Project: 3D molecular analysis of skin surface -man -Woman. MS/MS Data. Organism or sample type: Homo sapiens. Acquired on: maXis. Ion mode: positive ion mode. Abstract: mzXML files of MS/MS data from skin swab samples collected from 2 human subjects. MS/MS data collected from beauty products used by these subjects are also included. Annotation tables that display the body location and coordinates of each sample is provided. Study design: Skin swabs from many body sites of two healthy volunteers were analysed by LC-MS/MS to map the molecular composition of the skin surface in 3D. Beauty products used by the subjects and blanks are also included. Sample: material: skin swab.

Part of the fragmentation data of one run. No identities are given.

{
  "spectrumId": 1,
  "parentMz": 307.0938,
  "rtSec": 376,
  "Mz": [307.0943, 163.0749, 211.0909, 137.0630, 223.1492, 305.2345, 164.0892, 273.2158, 282.1539, 289.1777, 227.0550, 241.1933, 104.1094, 112.9531, 265.9579, 105.0335, 198.9827, 127.9684, 163.0353, 155.0614, 305.1858, 243.0515],
  "rel_int": [1000, 471, 240, 223, 198, 194, 186, 174, 169, 169, 165, 165, 157, 157, 149, 141, 141, 124, 124, 120, 120, 95]
}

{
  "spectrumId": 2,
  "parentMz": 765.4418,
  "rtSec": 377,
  "Mz": [763.4060, 763.4415, 763.7880, 711.5818, 739.4416, 278.2061, 158.9770, 763.5096, 351.2018, 763.8705, 349.0904, 740.3403, 434.9975, 409.2264, 441.2089, 308.0890, 495.3379, 617.8277, 676.7649, 745.3853, 202.8392, 437.2087],
  "rel_int": [1000, 785, 728, 637, 625, 602, 591, 580, 568, 568, 557, 546, 534, 523, 523, 500, 500, 500, 500, 500, 489, 489]
}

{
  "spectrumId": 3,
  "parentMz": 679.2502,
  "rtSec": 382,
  "Mz": [337.1021, 338.1047, 365.1393, 217.0867, 268.2476, 175.8232, 299.1999, 341.1810, 444.1523, 507.7238, 497.7233, 321.1680, 253.1104, 319.1985, 642.4421, 239.0279, 520.3315, 660.4686, 337.1563, 232.9923, 363.8271, 517.4254],
  "rel_int": [1000, 570, 562, 232, 209, 202, 202, 202, 202, 198, 194, 190, 186, 186, 179, 171, 171, 171, 167, 163, 163, 160]
}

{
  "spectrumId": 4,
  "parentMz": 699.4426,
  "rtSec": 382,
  "Mz": [699.4419, 163.0729, 105.0349, 550.2884, 357.1498, 246.0391, 344.1505, 697.4208, 343.1481, 354.0047, 371.1488, 238.1364, 365.1407, 399.1863, 495.2708, 696.4143, 697.5074, 226.9408, 455.1506, 175.0744, 357.2401, 682.4456],
  "rel_int": [1000, 715, 444, 354, 347, 340, 340, 340, 326, 326, 319, 312, 312, 312, 312, 299, 299, 292, 292, 285, 285, 285]
}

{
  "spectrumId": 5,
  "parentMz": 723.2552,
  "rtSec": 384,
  "Mz": [381.1097, 382.1143, 365.1391, 384.1249, 366.1391, 381.1776, 224.7902, 215.1820, 473.7009, 481.3076, 719.4341, 107.0831, 383.1030, 379.1519, 465.2055, 562.3768, 363.2163, 471.2263, 221.0667, 523.1413, 539.3852, 707.4885],
  "rel_int": [1000, 705, 524, 458, 367, 325, 319, 307, 301, 301, 289, 283, 283, 271, 265, 253, 247, 247, 241, 241, 241, 241]
}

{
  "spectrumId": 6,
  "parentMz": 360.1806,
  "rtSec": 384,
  "Mz": [163.0736, 105.0331, 162.8650, 155.1084, 245.0599, 358.2228, 325.2473, 339.1695, 235.2002, 341.2805, 164.9340, 291.1847, 315.1861, 358.1474, 358.3056, 342.2371, 199.0865, 95.9437, 312.2073],
  "rel_int": [1000, 485, 248, 213, 208, 198, 193, 193, 188, 183, 173, 158, 158, 149, 139, 99, 84, 54, 54]
}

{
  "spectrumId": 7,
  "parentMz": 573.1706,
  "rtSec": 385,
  "Mz": [573.1678, 365.1397, 162.0963, 149.0487, 353.2751, 210.1146, 183.1127, 245.1348, 556.3282, 205.0961, 233.0806, 267.1634, 333.8064, 568.3019, 400.2332, 554.3442, 227.1269, 267.1959, 390.2344, 335.1131, 387.2207, 553.3560],
  "rel_int": [1000, 320, 239, 225, 225, 212, 207, 207, 203, 198, 194, 194, 194, 194, 185, 180, 176, 176, 176, 171, 167, 167]
}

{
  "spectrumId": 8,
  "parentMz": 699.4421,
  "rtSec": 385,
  "Mz": [699.4432, 129.0694, 191.1496, 685.4235, 581.3337, 190.0807, 211.0706, 235.1056, 227.1257, 297.1723, 558.4052, 664.4259, 697.4477, 252.8922, 437.2460, 357.0824, 511.3364, 695.3335, 253.1803, 365.1464, 424.9276, 682.4618],
  "rel_int": [1000, 421, 381, 365, 349, 341, 341, 325, 317, 317, 310, 310, 310, 294, 294, 286, 286, 286, 278, 278, 278, 278]
}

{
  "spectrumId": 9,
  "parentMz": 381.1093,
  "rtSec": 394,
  "Mz": [381.1078, 379.2839, 89.0876, 343.2248, 105.0355, 379.1395, 296.0960, 308.0435, 379.2373, 321.1612],
  "rel_int": [1000, 301, 188, 163, 159, 130, 120, 101, 94, 80]
}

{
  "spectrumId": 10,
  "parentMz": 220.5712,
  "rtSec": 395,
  "Mz": [191.0587, 105.0329, 209.0624, 163.0784, 215.0272, 178.0497],
  "rel_int": [1000, 780, 780, 610, 441, 254]
}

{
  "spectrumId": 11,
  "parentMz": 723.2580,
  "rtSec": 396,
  "Mz": [381.1064, 382.1086, 383.1102, 384.1128, 184.0914, 293.1746, 380.9713, 228.1236, 381.6709, 229.1046, 379.2113, 720.5090, 399.2577, 382.0443, 477.2853, 643.3855, 688.4070, 163.0757, 182.9375, 263.1604, 296.0271, 341.1000],
  "rel_int": [1000, 290, 166, 135, 99, 99, 97, 93, 90, 86, 86, 86, 82, 80, 80, 78, 78, 76, 76, 74, 74, 74]
}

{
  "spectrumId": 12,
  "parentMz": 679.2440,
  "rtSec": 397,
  "Mz": [365.1348, 337.1055, 338.0993, 366.1338, 423.2218, 502.3471, 661.0431, 381.1071, 469.3438, 291.2013, 177.1000, 359.1835, 375.2279, 367.1371, 609.5089, 247.1359, 279.1325, 645.4315, 335.2620, 456.3357, 136.0811, 677.4161],
  "rel_int": [1000, 707, 373, 274, 214, 214, 210, 202, 202, 198, 194, 194, 187, 182, 182, 179, 179, 179, 175, 171, 167, 167]
}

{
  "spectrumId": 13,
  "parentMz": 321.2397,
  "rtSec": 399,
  "Mz": [321.2397, 175.1482, 135.0500, 189.1678, 319.1967, 319.2276, 260.0380, 179.0017, 179.0603, 231.8181, 281.1014, 298.0855, 167.0238, 319.1523, 281.2349, 189.1241, 190.0284, 276.1612, 303.2325, 282.2572, 181.1250, 207.9792],
  "rel_int": [1000, 222, 210, 194, 194, 182, 179, 171, 163, 155, 155, 151, 147, 143, 139, 135, 127, 127, 115, 107, 79, 71]
}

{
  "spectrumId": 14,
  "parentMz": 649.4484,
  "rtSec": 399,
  "Mz": [184.0706, 649.4482, 515.9868, 233.0713, 647.4128, 240.1710, 333.1810, 125.0024, 321.1645, 468.3801, 95.0626, 417.1962, 470.3235, 628.4843, 167.0855, 199.1482, 632.3672, 441.2962, 365.1413, 469.3744, 617.3868, 173.1023],
  "rel_int": [1000, 807, 400, 393, 353, 333, 333, 327, 307, 300, 293, 293, 293, 293, 287, 273, 273, 267, 260, 260, 260, 253]
}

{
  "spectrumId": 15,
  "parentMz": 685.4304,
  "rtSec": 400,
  "Mz": [685.4303, 145.1023, 550.2468, 158.1148, 516.8012, 108.9344, 261.1145, 279.1462, 425.3297, 199.0866, 249.1178, 556.3658, 682.3890, 191.1083, 651.4231, 400.0023, 315.1932, 467.2857, 549.8127, 682.4981, 239.1851, 595.3093],
  "rel_int": [1000, 289, 289, 277, 277, 271, 271, 271, 271, 265, 265, 253, 247, 235, 235, 229, 223, 223, 223, 223, 217, 217]
}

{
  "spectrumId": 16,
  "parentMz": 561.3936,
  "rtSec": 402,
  "Mz": [561.3987, 371.2436, 559.3215, 541.3452, 378.9079, 350.9372, 451.2655, 410.2980, 173.1077, 558.9885, 125.0979, 174.9298, 555.2913, 397.2098, 399.2344, 521.2631, 559.3651, 266.3215, 249.1209, 372.2434, 397.2445, 127.1075],
  "rel_int": [1000, 802, 754, 449, 347, 323, 311, 305, 299, 293, 270, 263, 263, 258, 258, 258, 251, 245, 240, 240, 228, 222]
}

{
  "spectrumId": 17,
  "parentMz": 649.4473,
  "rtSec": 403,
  "Mz": [649.4445, 337.1192, 647.4091, 342.1305, 397.1533, 137.1352, 223.0510, 365.1452, 97.1053, 207.1077, 647.8164, 367.1492, 470.3023, 305.1683, 451.6842, 489.2084, 193.1554, 407.2518, 453.3439, 490.3624, 86.9458, 184.0674],
  "rel_int": [1000, 427, 318, 276, 266, 255, 250, 250, 240, 234, 234, 224, 224, 219, 219, 219, 214, 214, 208, 203, 198, 198]
}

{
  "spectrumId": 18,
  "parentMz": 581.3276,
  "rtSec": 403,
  "Mz": [581.3274, 579.3190, 488.5968, 579.3823, 401.2174, 474.8802, 452.4842, 547.3795, 479.9465, 563.3925, 183.9756, 419.3744, 564.8011, 155.1036, 310.9603, 181.1225, 453.4288, 443.0796, 195.0743, 221.1290, 145.9235, 308.1973],
  "rel_int": [1000, 130, 118, 96, 92, 88, 86, 81, 79, 77, 74, 74, 72, 68, 68, 66, 64, 62, 61, 61, 59, 59]
}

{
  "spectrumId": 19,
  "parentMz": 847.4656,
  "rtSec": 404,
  "Mz": [847.4722, 591.2249, 835.7433, 675.9936, 174.1016, 543.9715, 844.5120, 406.1413, 395.2320, 368.9592, 808.0072, 253.1361, 497.3127, 579.4063, 660.4151, 833.5008, 356.7666, 533.4391, 789.7029, 805.2549, 272.9625, 463.2932],
  "rel_int": [1000, 889, 491, 463, 454, 454, 454, 444, 435, 417, 417, 407, 407, 407, 389, 389, 380, 380, 370, 370, 361, 361]
}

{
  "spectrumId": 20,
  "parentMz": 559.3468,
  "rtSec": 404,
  "Mz": [227.1270, 415.2296, 541.3330, 542.3372, 371.2445, 397.2165, 543.3328, 479.7281, 331.2982, 445.1975, 526.3601, 97.1013, 197.1283, 311.2339, 557.3507, 422.2566, 171.1075, 291.1914, 201.1672, 207.1362, 301.2070, 515.2366],
  "rel_int": [1000, 904, 569, 550, 377, 373, 242, 235, 231, 227, 223, 212, 208, 200, 200, 196, 188, 185, 177, 169, 169, 169]
}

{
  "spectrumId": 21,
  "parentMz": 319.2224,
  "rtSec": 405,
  "Mz": [319.2231, 317.2157, 191.8987, 224.0865, 245.0661, 219.1356, 233.1899, 317.0509, 253.0789, 215.0360, 264.2304, 280.1946, 261.1080, 241.0942],
  "rel_int": [1000, 230, 156, 148, 138, 134, 127, 117, 110, 95, 92, 92, 74, 57]
}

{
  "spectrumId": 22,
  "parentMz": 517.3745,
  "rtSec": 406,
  "Mz": [517.3726, 187.1122, 339.7342, 339.1951, 191.1798, 515.2921, 227.1402, 228.1298, 137.0908, 479.2923, 312.0526, 499.3945, 146.1037, 282.2606, 419.7491, 481.3466, 481.3599, 143.1501, 144.0516, 245.1362, 419.2355, 299.6718],
  "rel_int": [1000, 361, 329, 323, 316, 310, 291, 285, 272, 272, 266, 247, 240, 240, 240, 234, 234, 228, 228, 222, 222, 215]
}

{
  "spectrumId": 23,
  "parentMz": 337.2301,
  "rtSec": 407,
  "Mz": [141.0952, 95.0858, 315.0904, 291.2625, 269.7687, 181.0820, 127.1163, 253.0660, 254.7183, 335.2196, 335.3314, 227.0607, 207.0959, 279.2224, 151.0746, 269.2100, 295.9655, 293.2087, 157.1027, 277.2139, 191.1411, 264.9198],
  "rel_int": [1000, 881, 847, 831, 797, 762, 729, 729, 729, 712, 712, 695, 678, 644, 627, 610, 610, 593, 576, 492, 475, 475]
}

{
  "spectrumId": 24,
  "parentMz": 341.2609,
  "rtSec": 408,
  "Mz": [341.2647, 163.0732, 297.9687, 197.1450, 155.1133, 247.2394, 288.1359, 291.2287, 230.9582, 301.1444, 105.0374, 297.8072, 111.0803, 164.0783, 283.2344, 245.2156, 93.0724, 339.1144, 339.1437, 187.1721, 283.2612, 323.1936],
  "rel_int": [1000, 448, 288, 255, 245, 217, 203, 203, 198, 198, 193, 193, 189, 189, 189, 184, 170, 156, 156, 146, 132, 132]
}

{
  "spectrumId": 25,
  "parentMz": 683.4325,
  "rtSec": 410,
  "Mz": [683.4355, 681.4414, 629.3632, 111.0405, 129.0491, 623.4290, 149.0536, 397.2246, 193.1332, 203.1709, 109.0986, 643.4368, 223.1521, 598.2995, 598.3726, 228.1359, 341.2135, 443.2722, 590.8306, 591.1838, 676.3505, 297.1552],
  "rel_int": [1000, 634, 263, 249, 249, 249, 239, 239, 219, 219, 215, 215, 210, 200, 200, 190, 190, 190, 190, 190, 190, 185]
}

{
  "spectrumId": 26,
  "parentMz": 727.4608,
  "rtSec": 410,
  "Mz": [727.4552, 413.3191, 725.4901, 508.5992, 166.0915, 535.1595, 111.0846, 195.0909, 226.9530, 720.2032, 228.0517, 337.2589, 317.2815, 397.2206, 578.5823, 567.3580, 694.4835, 189.1132, 373.2418, 547.3327, 184.0782, 362.6893],
  "rel_int": [1000, 463, 433, 381, 358, 351, 343, 336, 328, 313, 306, 306, 299, 299, 299, 291, 291, 284, 284, 284, 276, 276]
}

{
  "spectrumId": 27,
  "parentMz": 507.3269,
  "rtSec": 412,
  "Mz": [507.3286, 475.8127, 213.1111, 119.0881, 505.6766, 415.2269, 504.7371, 301.2001, 377.6960, 439.2875, 476.3078, 221.1348, 413.8896, 366.1467, 483.2936, 294.7821, 395.2435, 486.2938, 254.2010, 314.1833, 188.7794, 371.1873],
  "rel_int": [1000, 85, 58, 53, 52, 51, 50, 47, 46, 46, 46, 44, 44, 43, 43, 42, 42, 42, 41, 40, 39, 39]
}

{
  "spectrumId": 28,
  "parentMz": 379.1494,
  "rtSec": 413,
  "Mz": [379.1500, 349.1794, 363.2655, 376.2469, 268.9620, 377.2520, 137.0559, 328.7347, 261.2141, 377.2210, 181.1464, 346.2474, 377.3152],
  "rel_int": [1000, 172, 157, 145, 136, 134, 128, 128, 116, 113, 107, 98, 92]
}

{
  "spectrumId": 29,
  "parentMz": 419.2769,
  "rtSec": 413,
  "Mz": [419.2755, 331.2729, 210.1202, 395.1169, 399.2620, 417.4809, 207.1333, 311.8381, 411.2538, 321.2394, 371.2026, 163.0810, 261.1112, 417.3143, 331.8817, 214.0681, 387.1343, 319.2200, 329.1895, 279.2192, 150.1807, 403.3248],
  "rel_int": [1000, 182, 169, 169, 152, 152, 146, 146, 146, 142, 142, 132, 132, 132, 129, 126, 126, 116, 109, 106, 103, 99]
}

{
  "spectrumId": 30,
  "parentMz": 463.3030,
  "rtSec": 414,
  "Mz": [463.3021, 461.2787, 199.0920, 210.1173, 453.6698, 277.2040, 274.2330, 188.0881, 291.1200, 441.9277, 149.1288, 406.2519, 461.3455, 226.9408, 174.0515, 288.9236, 342.8410, 283.1607, 249.1050, 421.1896, 286.1864, 229.0867],
  "rel_int": [1000, 126, 87, 87, 79, 77, 75, 73, 72, 72, 70, 69, 62, 60, 59, 53, 53, 52, 50, 49, 47, 46]
}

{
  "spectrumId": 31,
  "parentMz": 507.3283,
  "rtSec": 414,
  "Mz": [507.3267, 475.2999, 127.1522, 306.8741, 337.3244, 232.1242, 185.1354, 475.7995, 183.0425, 243.1474, 295.1922, 220.1531, 327.2243, 467.3155, 467.3585, 421.2141, 352.3738, 469.3269, 112.0515, 123.0739, 505.3677, 449.0017],
  "rel_int": [1000, 311, 178, 178, 159, 152, 136, 133, 130, 130, 124, 121, 121, 117, 117, 114, 111, 111, 102, 98, 98, 89]
}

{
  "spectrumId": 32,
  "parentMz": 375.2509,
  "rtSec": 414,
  "Mz": [375.2484, 239.0741, 123.0849, 307.0066, 329.1858, 343.1728, 261.0757, 261.0982, 124.9823, 306.1806, 355.2678, 359.2291, 157.1651, 357.2777, 177.1187, 341.2041, 292.1498, 153.1735, 318.2178, 158.9417, 232.1212, 230.1694],
  "rel_int": [1000, 171, 161, 158, 155, 155, 152, 139, 135, 129, 129, 129, 116, 110, 106, 106, 103, 94, 90, 71, 71, 61]
}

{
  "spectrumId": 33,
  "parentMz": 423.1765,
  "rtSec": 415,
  "Mz": [423.1771, 420.2668, 301.7113, 288.9146, 405.3015, 366.2416, 387.2554, 100.0037, 337.2037, 329.1785, 274.2362, 365.1378, 387.7491, 399.7868, 352.8857, 404.6607, 281.2281, 398.1291, 229.1378, 326.2205, 421.2734, 421.3549],
  "rel_int": [1000, 124, 106, 96, 95, 93, 89, 87, 87, 83, 79, 77, 77, 75, 73, 73, 71, 71, 70, 70, 70, 70]
}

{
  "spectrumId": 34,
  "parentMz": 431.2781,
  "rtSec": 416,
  "Mz": [431.2758, 365.1341, 349.2089, 428.7842, 400.2287, 312.2950, 187.0576, 318.2106, 329.1965, 340.7215, 395.2828, 340.2147, 377.2394, 178.1293, 420.2799, 429.3296, 205.1956, 245.1407, 245.1968, 413.3631, 226.9467, 210.1172],
  "rel_int": [1000, 220, 128, 113, 109, 105, 100, 100, 98, 98, 98, 92, 92, 88, 88, 88, 86, 86, 86, 86, 84, 82]
}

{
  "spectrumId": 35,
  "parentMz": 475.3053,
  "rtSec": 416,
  "Mz": [475.2999, 464.2981, 454.2888, 473.3369, 459.2999, 221.1405, 379.9193, 197.1393, 451.7471, 243.1504, 472.3109, 345.2479, 349.2014, 185.1299, 321.8531, 376.2350, 439.4123, 454.7768, 464.7931, 373.7144, 473.7654, 289.1400],
  "rel_int": [1000, 106, 105, 91, 76, 73, 67, 64, 60, 59, 59, 58, 55, 54, 54, 54, 54, 54, 54, 48, 48, 47]
}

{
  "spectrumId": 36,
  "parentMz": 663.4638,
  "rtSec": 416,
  "Mz": [663.4641, 482.3602, 366.2299, 655.1915, 163.0807, 495.2658, 344.2499, 589.1567, 154.0815, 179.1054, 365.1452, 172.0980, 646.6505, 171.1124, 411.4873, 643.3800, 230.1299, 207.9473, 647.0048, 232.0997, 131.9134, 291.2283],
  "rel_int": [1000, 111, 107, 102, 98, 98, 92, 89, 83, 83, 83, 81, 81, 79, 79, 78, 76, 74, 74, 72, 70, 70]
}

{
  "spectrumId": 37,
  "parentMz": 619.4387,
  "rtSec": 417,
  "Mz": [619.4355, 617.1675, 227.2075, 453.2709, 489.1986, 156.0093, 547.3456, 315.2491, 135.0568, 172.0301, 574.3474, 110.9711, 196.1177, 365.1490, 521.3893, 507.8264, 137.0976, 322.2422, 323.2612, 418.8845, 459.2270, 411.2411],
  "rel_int": [1000, 286, 113, 106, 96, 90, 88, 84, 83, 83, 83, 81, 81, 79, 79, 77, 75, 73, 73, 73, 69, 65]
}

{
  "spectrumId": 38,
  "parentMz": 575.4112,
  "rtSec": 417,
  "Mz": [575.4139, 163.0779, 573.3846, 105.0324, 573.3477, 123.0804, 247.1984, 342.1151, 395.3181, 229.1436, 221.1246, 411.2249, 153.0921, 284.1459, 370.3244, 338.1105, 399.1382, 149.0606, 321.2390, 549.2751, 189.0965, 489.2382],
  "rel_int": [1000, 171, 146, 137, 129, 111, 99, 99, 99, 95, 86, 81, 79, 79, 79, 74, 74, 70, 69, 67, 65, 65]
}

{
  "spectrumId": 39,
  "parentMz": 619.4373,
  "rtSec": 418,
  "Mz": [619.4384, 617.1714, 254.2708, 465.3127, 617.3855, 419.2232, 551.4050, 615.8104, 351.1533, 584.3461, 585.3655, 564.9047, 484.2594, 227.2378, 592.3939, 80.9454, 288.9270, 612.2101, 411.2780, 529.3186, 598.3820, 145.0998],
  "rel_int": [1000, 130, 76, 71, 71, 67, 67, 67, 66, 66, 65, 60, 59, 55, 55, 54, 52, 51, 49, 49, 49, 48]
}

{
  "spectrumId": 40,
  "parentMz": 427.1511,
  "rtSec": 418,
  "Mz": [427.1486, 311.3006, 408.3076, 305.1130, 109.1027, 121.1056, 279.6984, 226.9512, 424.7878, 306.1144, 420.2957, 422.1052, 425.2218, 372.1772, 385.1787, 329.1914, 425.2926, 339.1841, 283.0603, 323.1865, 388.2669, 378.4235],
  "rel_int": [1000, 302, 302, 280, 275, 269, 258, 253, 242, 236, 236, 236, 225, 220, 220, 214, 214, 209, 203, 187, 187, 181]
}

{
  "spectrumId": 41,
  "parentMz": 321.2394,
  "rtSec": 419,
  "Mz": [321.2398, 319.2182, 92.0021, 224.1223, 139.1516, 195.0519],
  "rel_int": [1000, 716, 459, 459, 431, 395]
}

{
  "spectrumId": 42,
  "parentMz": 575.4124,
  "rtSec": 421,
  "Mz": [575.4119, 378.2071, 491.1562, 369.3033, 299.1933, 341.2365, 337.0945, 557.3616, 572.8995, 369.9921, 232.1305, 553.0658, 163.0734, 267.2057, 273.1467, 309.6665, 245.1380, 422.2773, 115.0164, 541.3272, 542.3757, 542.8579],
  "rel_int": [1000, 51, 47, 46, 45, 45, 44, 43, 42, 41, 39, 39, 37, 36, 36, 36, 35, 35, 35, 34, 33, 33]
}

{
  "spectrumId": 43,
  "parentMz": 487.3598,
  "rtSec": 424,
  "Mz": [487.3604, 439.7466, 471.3300, 192.8594, 485.3244, 337.2661, 210.1145, 485.3608, 216.9168, 376.9383, 389.2598, 448.8755, 477.7903, 159.1149, 190.1629, 243.7935, 430.2861, 453.2998, 112.0474, 334.8143, 254.2137, 470.1770],
  "rel_int": [1000, 50, 50, 46, 46, 45, 44, 42, 39, 37, 37, 36, 36, 35, 35, 35, 35, 35, 34, 34, 33, 33]
}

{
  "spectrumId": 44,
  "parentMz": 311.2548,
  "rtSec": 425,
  "Mz": [311.2527, 309.1305, 81.9999, 274.0879, 189.1021, 127.1118, 182.2006, 309.1655, 183.1422, 260.0379, 181.1571, 193.8944],
  "rel_int": [1000, 376, 213, 178, 155, 143, 143, 128, 116, 112, 101, 23]
}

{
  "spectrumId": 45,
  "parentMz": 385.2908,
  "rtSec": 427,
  "Mz": [385.2914, 221.1376, 333.6992, 302.9468, 341.9681, 185.1218, 223.1905, 383.6683, 253.2181, 325.2865, 365.0809, 383.3370, 243.8306, 258.0551, 281.2182, 320.8755, 383.2942, 261.7160],
  "rel_int": [1000, 194, 173, 167, 158, 155, 136, 136, 121, 121, 121, 121, 112, 109, 97, 76, 55, 18]
}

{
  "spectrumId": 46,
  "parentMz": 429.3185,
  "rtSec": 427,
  "Mz": [429.3244, 113.9939, 394.7449, 131.0919, 99.0843, 360.0519, 427.2468, 398.3715, 409.2701, 207.0330, 226.9588, 319.1843, 299.2239, 361.2576, 386.1753, 415.2794, 96.0860, 413.2526, 303.3766, 411.3625, 338.0779, 427.3044],
  "rel_int": [1000, 544, 526, 482, 465, 465, 447, 421, 360, 351, 342, 342, 316, 316, 316, 307, 298, 263, 246, 237, 219, 211]
}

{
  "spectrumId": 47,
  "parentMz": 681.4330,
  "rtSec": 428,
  "Mz": [681.4263, 493.3301, 203.1423, 122.0998, 377.2587, 337.1123, 677.4836, 274.1900, 479.3398, 194.0912, 423.2178, 650.4320, 365.1264, 171.1125, 498.8826, 397.2637, 491.3627, 493.5225, 275.1994, 381.1189, 551.2830, 678.4645],
  "rel_int": [1000, 270, 229, 210, 210, 206, 206, 195, 187, 180, 180, 172, 169, 161, 157, 150, 150, 150, 146, 146, 146, 146]
}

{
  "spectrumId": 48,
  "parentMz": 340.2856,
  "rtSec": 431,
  "Mz": [340.2853, 105.0334, 163.0741, 143.1597, 338.2538, 298.2713, 299.1484, 324.2538, 338.1807, 338.1031, 323.2797, 111.1202, 298.1441],
  "rel_int": [1000, 487, 426, 383, 383, 313, 313, 313, 313, 304, 287, 278, 104]
}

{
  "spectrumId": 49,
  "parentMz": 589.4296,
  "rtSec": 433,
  "Mz": [589.4268, 251.1259, 542.0648, 525.3468, 365.1305, 352.2880, 295.2197, 571.4041, 587.3669, 337.1213, 233.1108, 433.3217, 370.2139, 330.9143, 587.4033, 122.9106, 337.0931, 399.2381, 570.8286, 586.7493, 586.3589, 177.1055],
  "rel_int": [1000, 289, 250, 240, 226, 212, 202, 202, 202, 197, 192, 192, 188, 183, 183, 178, 178, 178, 178, 173, 159, 149]
}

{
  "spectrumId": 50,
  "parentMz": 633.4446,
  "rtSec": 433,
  "Mz": [633.4451, 173.0943, 226.9597, 568.3247, 498.1448, 187.1147, 322.2530, 317.1640, 191.9261, 385.2643, 119.0858, 469.3007, 631.4175, 531.3577, 613.4511, 175.0374, 337.1086, 630.3879, 133.1002, 629.2324, 410.1562, 147.1085],
  "rel_int": [1000, 228, 207, 190, 181, 173, 173, 169, 165, 165, 160, 160, 160, 156, 156, 152, 152, 152, 143, 143, 139, 135]
}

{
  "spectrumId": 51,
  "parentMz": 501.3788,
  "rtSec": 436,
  "Mz": [501.3735, 415.0077, 499.1642, 498.3139, 187.1202, 327.1882, 331.1133, 395.2209, 240.1431, 446.2140, 483.3966, 393.2475, 365.1189, 325.0137, 189.1185, 301.2275, 349.2312, 430.3646, 427.3470, 499.3870, 263.8874, 452.2888],
  "rel_int": [1000, 390, 337, 326, 297, 285, 267, 262, 256, 256, 256, 233, 227, 209, 203, 203, 203, 198, 192, 192, 186, 186]
}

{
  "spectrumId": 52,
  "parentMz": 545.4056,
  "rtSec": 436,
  "Mz": [545.3990, 316.1406, 543.2282, 508.0018, 168.0103, 487.3606, 183.9565, 481.2111, 319.2233, 263.1669, 319.1735, 509.4068, 528.3480, 221.1317, 293.1371, 441.0201, 515.5842, 399.2578, 430.9176, 519.9092, 543.1447, 475.3089],
  "rel_int": [1000, 671, 643, 628, 543, 543, 529, 529, 500, 457, 457, 457, 457, 443, 428, 428, 428, 414, 386, 386, 386, 371]
}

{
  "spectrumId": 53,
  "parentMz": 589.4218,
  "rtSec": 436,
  "Mz": [589.4226, 587.3840, 409.3369, 549.4014, 586.8261, 587.8729, 481.2460, 227.1327, 586.4015, 139.0646, 586.3331, 401.3205, 571.4276, 251.1257, 349.1828, 123.0451, 542.2823, 572.4319, 560.7256, 511.2413, 506.2940, 261.1592],
  "rel_int": [1000, 494, 442, 397, 321, 321, 314, 308, 308, 301, 301, 282, 282, 276, 276, 269, 237, 237, 231, 224, 218, 212]
}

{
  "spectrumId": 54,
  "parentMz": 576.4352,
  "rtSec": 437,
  "Mz": [413.3774, 574.3979, 234.1054, 569.8016, 456.2041, 465.2867, 367.2822, 375.2204, 574.1713, 238.9448, 573.3990, 159.0821, 263.1766, 395.3641, 288.9201, 205.1272, 563.3963, 574.2238, 476.3813, 297.2646, 359.1007, 573.2941],
  "rel_int": [1000, 963, 907, 870, 814, 814, 796, 685, 685, 666, 666, 648, 648, 648, 630, 611, 611, 611, 592, 574, 555, 537]
}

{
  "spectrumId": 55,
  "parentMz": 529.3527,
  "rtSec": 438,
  "Mz": [245.1408, 465.7936, 226.9528, 526.8166, 147.1207, 463.7469, 327.1981, 527.3329, 159.1173, 323.2651, 409.7575, 487.3256, 441.8064, 526.3231, 423.2344, 105.0741, 518.9160, 189.1596, 435.2004, 321.9889, 434.1920, 467.3499],
  "rel_int": [1000, 697, 658, 658, 540, 540, 526, 526, 513, 513, 500, 500, 487, 487, 474, 460, 460, 447, 447, 434, 434, 434]
}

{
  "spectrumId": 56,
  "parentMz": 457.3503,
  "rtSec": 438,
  "Mz": [457.3463, 207.1762, 455.3054, 455.3564, 413.3390, 321.8960, 95.0800, 455.1820, 447.2827, 151.0746, 410.1041, 191.1797, 247.0892, 225.0408, 446.7987, 238.1579, 416.2575, 438.3534, 454.7812, 393.2003, 455.2567, 409.3185],
  "rel_int": [1000, 298, 255, 255, 226, 213, 200, 200, 192, 183, 179, 174, 174, 170, 170, 162, 157, 149, 149, 140, 136, 128]
}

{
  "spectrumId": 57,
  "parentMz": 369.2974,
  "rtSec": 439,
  "Mz": [369.2997, 335.2185, 227.1298, 347.2480, 346.1806, 367.3434, 170.0105, 245.0660, 367.2328, 367.1505, 351.2950, 205.0845, 332.1065, 346.6622],
  "rel_int": [1000, 379, 354, 354, 336, 336, 328, 319, 319, 276, 241, 224, 224, 207]
}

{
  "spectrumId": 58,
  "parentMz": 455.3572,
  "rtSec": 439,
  "Mz": [95.0878, 297.2236, 321.8889, 413.2217, 331.1605, 437.3372, 191.0697, 414.2743, 426.7632, 453.2800, 319.1488, 243.1660, 434.4368, 189.9351],
  "rel_int": [1000, 796, 763, 746, 661, 627, 610, 610, 610, 559, 525, 508, 441, 102]
}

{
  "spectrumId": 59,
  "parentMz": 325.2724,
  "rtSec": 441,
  "Mz": [307.2673, 285.2795, 223.1680, 177.1320, 209.1548, 200.0030, 261.2623, 281.2850, 325.2742, 163.1496, 308.2740, 273.2583, 130.1138, 310.8863, 323.2223, 289.2519],
  "rel_int": [1000, 642, 541, 440, 431, 404, 385, 367, 367, 358, 358, 339, 284, 284, 211, 128]
}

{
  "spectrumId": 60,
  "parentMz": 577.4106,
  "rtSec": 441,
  "Mz": [397.3399, 575.4142, 255.2301, 415.3567, 370.2330, 172.9714, 577.4092, 245.1814, 492.4004, 269.0958, 439.2958, 189.0994, 551.3769, 226.9558, 389.3382, 509.1331, 574.3672, 107.0501, 395.1801, 329.3231, 335.0728, 398.3545],
  "rel_int": [1000, 902, 707, 564, 481, 391, 391, 346, 338, 331, 331, 316, 301, 293, 286, 286, 278, 271, 263, 248, 241, 241]
}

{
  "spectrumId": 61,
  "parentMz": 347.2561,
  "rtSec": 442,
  "Mz": [220.9337, 303.1758, 344.3281, 308.1658, 285.1774, 231.1278, 307.2127, 321.8678, 345.4296, 142.1043],
  "rel_int": [1000, 898, 898, 857, 796, 775, 755, 694, 367, 245]
}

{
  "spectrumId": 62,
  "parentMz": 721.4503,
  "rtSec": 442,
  "Mz": [721.4503, 193.1637, 151.0821, 365.1307, 697.3188, 227.0580, 358.2229, 719.4214, 526.3695, 395.3268, 719.4734, 125.0937, 717.4125, 182.8946, 245.1255, 690.4246, 387.1894, 528.1611, 227.1329, 589.2111, 490.4286, 519.3019],
  "rel_int": [1000, 386, 353, 340, 333, 327, 320, 320, 288, 281, 255, 248, 248, 242, 242, 242, 235, 235, 216, 216, 209, 209]
}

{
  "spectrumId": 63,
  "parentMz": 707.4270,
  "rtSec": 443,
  "Mz": [707.4292, 365.1315, 226.0873, 263.1511, 521.3540, 705.3932, 266.1169, 171.0997, 360.6946, 439.1918, 247.2115, 358.2267, 363.2657, 365.2258, 520.3320, 558.0854, 292.0141, 705.4699, 519.4108, 521.2767, 554.1569, 295.2096],
  "rel_int": [1000, 503, 307, 307, 285, 285, 279, 274, 274, 274, 268, 268, 268, 268, 268, 268, 257, 251, 246, 246, 246, 240]
}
